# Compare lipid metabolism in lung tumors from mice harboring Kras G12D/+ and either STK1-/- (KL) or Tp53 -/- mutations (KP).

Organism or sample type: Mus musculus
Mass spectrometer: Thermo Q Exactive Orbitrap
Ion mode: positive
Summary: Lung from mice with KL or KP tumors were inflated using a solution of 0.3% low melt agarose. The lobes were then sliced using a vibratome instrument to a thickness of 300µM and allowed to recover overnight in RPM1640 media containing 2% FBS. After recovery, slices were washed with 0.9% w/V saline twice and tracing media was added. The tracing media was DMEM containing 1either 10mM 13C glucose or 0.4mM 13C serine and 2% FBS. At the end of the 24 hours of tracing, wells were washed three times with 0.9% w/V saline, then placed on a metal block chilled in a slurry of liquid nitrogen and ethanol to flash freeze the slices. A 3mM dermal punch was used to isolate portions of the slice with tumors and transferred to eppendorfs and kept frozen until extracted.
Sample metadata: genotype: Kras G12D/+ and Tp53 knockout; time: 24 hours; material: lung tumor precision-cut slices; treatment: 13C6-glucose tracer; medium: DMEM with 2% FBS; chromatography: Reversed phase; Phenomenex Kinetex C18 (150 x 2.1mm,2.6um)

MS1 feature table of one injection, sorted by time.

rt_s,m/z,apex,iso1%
666,562.539,7.8e5,47
666,1566.078,7.4e5,89
666,635.539,7.3e5,-
666,857.584,4.1e6,48
666,732.552,2.6e6,53
666,709.608,1.4e6,-
666,895.568,7.8e5,-
667,793.548,3.6e6,-
667,805.547,1.5e6,-
667,536.277,1.4e6,38
667,592.528,1.4e6,54
667,802.537,1.4e6,56
667,857.563,9.7e5,50
667,823.546,9.1e5,-
667,802.558,7.9e5,-
667,639.534,7.0e5,-
667,657.234,4.8e6,30
667,1033.733,4.6e6,57
667,1263.829,1.2e6,70
667,828.535,9.1e5,48
668,706.537,7.3e6,-
668,816.574,3.1e6,40
668,1229.772,2.0e6,76
668,960.531,1.9e6,101
668,852.575,1.2e6,62
668,888.595,8.6e5,70
668,1006.666,6.4e5,-
668,752.521,6.9e6,-
668,1024.677,6.4e6,52
668,810.527,3.2e6,49
668,512.276,3.0e6,31
668,659.511,2.7e6,30
668,530.287,2.6e6,26
668,723.539,1.6e6,41
668,799.547,1.4e6,-
669,786.527,2.8e6,53
669,726.504,2.0e6,47
669,583.507,1.7e6,39
669,802.577,9.9e5,-
669,784.581,9.3e5,-
669,736.547,7.4e5,-
669,960.625,7.2e5,-
669,526.482,6.8e5,-
669,679.448,3.5e6,51
669,739.526,8.7e5,-
669,799.584,8.6e5,-
669,792.553,7.4e5,-
669,1450.084,6.5e5,104
669,944.769,6.3e5,-
670,1586.073,9.6e5,83
670,768.545,7.6e5,-
670,798.527,1.0e6,49
670,792.516,6.7e5,-
671,1498.057,4.4e6,89
671,1453.047,4.1e6,86
671,771.514,4.0e6,46
671,752.541,3.6e6,-
671,721.584,2.5e6,61
671,936.626,2.4e6,45
671,1504.078,2.2e6,76
671,1459.068,1.5e6,81
671,736.511,1.2e6,-
671,1515.085,1.1e6,-
671,912.625,1.0e6,-
671,1529.064,9.4e5,124
671,764.506,8.3e5,-
671,1613.092,8.3e5,-
671,1503.065,6.6e5,-
671,897.621,1.7e6,62
671,1660.088,1.4e6,102
671,777.536,1.2e6,-
671,1408.036,1.2e6,68
671,1555.080,1.0e6,100
671,1411.046,8.5e5,67
671,779.561,6.4e5,-
672,715.558,4.3e6,56
672,677.558,3.7e6,48
672,711.562,1.2e6,-
672,661.467,1.1e6,-
672,615.534,9.6e5,-
672,933.546,8.6e5,85
672,822.527,6.4e5,-
672,713.551,3.8e6,-
672,712.548,3.2e6,-
672,799.567,8.5e5,-
672,1612.088,8.3e5,-
672,768.517,8.1e5,-
672,814.595,7.8e5,73
672,760.552,7.1e5,-
673,714.555,2.9e6,-
673,778.558,1.3e6,-
673,587.539,7.1e5,-
673,914.573,5.2e6,45
673,774.563,3.2e6,48
673,1636.089,2.0e6,101
673,884.805,1.7e6,-
673,763.558,1.5e6,52
673,746.533,1.1e6,44
673,1642.108,9.8e5,55
674,833.564,4.2e6,39
674,910.548,2.2e6,-
674,920.769,2.2e6,-
674,922.775,7.9e5,-
674,758.568,6.4e5,63
674,810.566,6.2e6,-
674,1791.147,1.9e6,-
674,870.615,1.7e6,35
674,662.475,1.4e6,54
674,1793.154,1.3e6,97
674,951.820,1.2e6,84
674,738.506,1.1e6,-
674,872.595,8.6e5,-
675,1774.120,7.0e6,103
675,882.570,4.9e6,38
675,1750.120,3.3e6,126
675,855.561,3.2e6,82
675,913.619,2.8e6,43
675,827.663,1.1e6,71
675,710.510,6.5e5,-
676,620.565,5.3e6,37
676,1767.148,1.0e6,154
676,931.841,9.9e5,75
676,889.619,9.9e5,-
676,1727.120,7.9e5,-
676,773.552,7.3e5,-
676,809.604,3.4e6,39
676,852.553,2.7e6,60
676,1792.152,1.8e6,-
676,873.763,1.6e6,-
676,603.292,9.4e5,-
676,1729.129,8.7e5,-
677,675.589,5.3e6,29
677,925.804,5.1e6,35
677,734.568,2.9e6,60
677,754.577,1.8e6,-
677,902.808,1.6e6,-
677,583.323,1.5e6,-
677,950.817,1.5e6,-
677,932.796,1.2e6,-
677,658.525,1.0e6,-
677,692.593,9.3e5,-
677,827.589,8.1e5,-
677,909.545,4.1e6,-
677,841.808,1.4e6,-
677,929.835,1.1e6,-
677,1649.084,1.0e6,94
677,686.511,9.6e5,-
677,1726.115,9.2e5,-
677,953.835,6.5e5,-
677,788.506,6.3e5,-
678,649.401,1.6e6,49
678,787.567,1.4e6,57
678,822.563,1.4e6,60
678,887.005,1.3e6,-
678,737.578,1.2e6,55
678,786.563,1.1e6,-
678,727.574,1.3e6,-
678,765.537,1.2e6,-
678,1723.100,1.1e6,117
678,785.560,1.1e6,-
678,840.804,1.0e6,-
678,860.313,8.9e5,-
678,1262.817,8.6e5,-
678,1773.005,7.6e5,-
678,874.767,6.7e5,-
679,832.568,7.5e6,-
679,794.553,7.4e6,49
679,901.804,4.7e6,-
679,828.553,4.4e6,50
679,835.579,3.1e6,-
679,512.197,2.1e6,32
679,766.538,2.0e6,42
679,858.753,1.9e6,-
679,928.832,1.6e6,-
679,843.583,1.4e6,-
679,813.976,1.3e6,-
679,565.518,9.7e5,-
679,791.580,9.7e5,-
679,802.595,9.7e5,-
679,861.764,9.6e5,-
679,845.821,8.6e5,-
679,840.574,5.3e6,49
679,846.594,2.6e6,40
679,823.547,1.9e6,63
679,844.613,1.9e6,46
679,568.528,1.1e6,-
679,1676.102,8.9e5,-
679,520.508,8.4e5,-
679,1626.946,8.1e5,145
679,859.579,7.5e5,-
679,714.505,7.4e5,-
679,826.557,6.4e5,-
680,873.621,1.6e6,69
680,820.548,1.1e6,40
680,1026.693,8.2e5,93
680,763.567,2.7e6,-
680,856.594,1.7e6,58
680,766.577,1.3e6,-
680,887.507,1.3e6,67
680,970.717,1.1e6,53
